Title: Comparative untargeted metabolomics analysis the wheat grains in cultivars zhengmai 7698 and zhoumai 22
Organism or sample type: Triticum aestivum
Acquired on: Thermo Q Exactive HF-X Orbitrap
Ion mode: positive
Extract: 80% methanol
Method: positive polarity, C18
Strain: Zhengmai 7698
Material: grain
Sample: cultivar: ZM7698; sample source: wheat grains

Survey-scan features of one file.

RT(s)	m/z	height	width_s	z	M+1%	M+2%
636	797.584	3.5e6	6	-	-	-
637	870.522	1.7e7	16	1	53	-
637	497.279	1.1e7	6	1	37	-
637	879.740	8.5e6	7	-	-	-
637	792.549	6.5e6	7	-	-	-
637	453.371	5.7e6	5	-	-	-
637	855.206	5.6e6	7	1	82	69
637	772.545	5.0e6	5	-	-	-
637	767.538	4.5e6	20	-	-	-
637	730.352	3.3e6	8	-	-	-
638	256.263	2.0e7	5	1	19	-
638	519.261	1.7e7	6	1	31	-
638	736.489	9.2e6	11	1	48	-
638	597.433	5.9e6	3	-	-	-
638	715.509	5.8e6	10	-	-	-
638	629.510	5.6e6	13	-	-	-
638	409.754	4.6e6	5	2	47	-
638	630.513	4.4e6	8	-	-	-
638	679.518	4.1e6	3	-	-	-
638	302.145	3.9e6	41	-	-	-
638	828.473	3.9e6	10	-	-	-
638	685.535	1.1e7	4	1	47	-
638	771.573	8.5e6	9	-	-	-
639	716.522	1.1e7	20	1	56	-
639	798.563	9.7e6	21	-	-	-
639	427.290	8.5e6	8	-	-	-
639	793.668	8.1e6	6	1	81	-
639	750.563	7.1e6	7	1	62	-
639	439.318	5.4e6	8	-	-	-
639	511.255	5.4e6	8	-	-	-
639	588.908	3.3e6	3	-	-	-
639	378.290	2.2e7	3	2	40	-
639	299.294	1.8e7	6	1	29	-
639	376.341	1.7e7	6	1	28	-
639	397.272	1.6e7	6	-	-	-
639	665.496	1.5e7	10	1	49	-
639	714.506	1.3e7	8	-	-	-
639	671.485	7.2e6	10	-	-	-
639	465.249	6.8e6	8	-	-	-
639	593.597	6.2e6	7	-	-	-
639	249.258	4.7e6	5	-	-	-
639	501.355	3.4e6	3	-	-	-
639	300.959	3.3e6	3	-	-	-
640	267.268	2.5e7	7	1	25	-
640	403.278	1.1e7	7	-	-	-
640	517.273	1.0e7	7	-	-	-
640	355.251	6.9e6	7	-	-	-
640	372.319	5.2e6	2	-	-	-
640	380.833	3.6e6	5	-	-	-
640	629.475	2.0e7	24	1	48	-
640	557.443	1.2e7	5	2	59	-
640	184.074	1.2e7	12	-	-	-
640	740.514	8.0e6	10	-	-	-
640	532.940	7.9e6	4	-	-	-
640	668.619	6.8e6	4	-	-	-
640	533.237	6.3e6	8	-	-	-
640	437.193	6.1e6	20	-	-	-
640	801.578	5.2e6	7	-	-	-
640	428.294	3.9e6	5	-	-	-
640	589.408	3.7e6	5	-	-	-
640	723.685	3.5e6	7	-	-	-
640	193.195	3.3e6	7	-	-	-
641	770.569	1.4e7	15	-	-	-
641	221.643	1.1e7	8	-	-	-
641	313.321	1.1e7	7	-	-	-
641	533.442	8.9e6	3	-	-	-
641	533.381	7.2e6	6	-	-	-
641	114.092	6.0e6	7	-	-	-
641	109.101	5.8e6	7	-	-	-
641	268.300	5.8e6	6	-	-	-
641	644.458	3.7e6	5	-	-	-
641	604.538	3.5e6	15	-	-	-
641	381.354	1.6e7	6	-	-	-
641	371.316	1.4e7	11	-	-	-
641	381.359	1.3e7	7	-	-	-
641	156.138	1.1e7	6	-	-	-
641	381.441	7.9e6	6	-	-	-
641	752.570	5.8e6	6	-	-	-
641	237.221	5.0e6	5	-	-	-
641	591.581	4.1e6	8	-	-	-
642	212.201	2.5e7	7	1	18	-
642	198.185	2.0e7	7	1	15	-
642	184.170	1.6e7	7	-	-	-
642	135.117	8.3e6	6	-	-	-
642	722.681	7.2e6	6	-	-	-
642	128.107	7.0e6	7	-	-	-
642	163.148	6.8e6	6	-	-	-
642	177.164	5.4e6	7	-	-	-
642	205.195	5.3e6	6	-	-	-
642	209.190	5.0e6	5	-	-	-
642	571.220	4.9e6	5	-	-	-
642	223.206	4.8e6	6	-	-	-
642	123.117	4.8e6	6	-	-	-
642	195.175	4.2e6	5	-	-	-
642	153.127	4.1e6	7	-	-	-
642	226.958	3.5e6	4	-	-	-
642	170.154	1.3e7	6	-	-	-
642	348.266	1.3e7	10	-	-	-
642	142.123	9.1e6	7	-	-	-
642	221.647	8.5e6	3	-	-	-
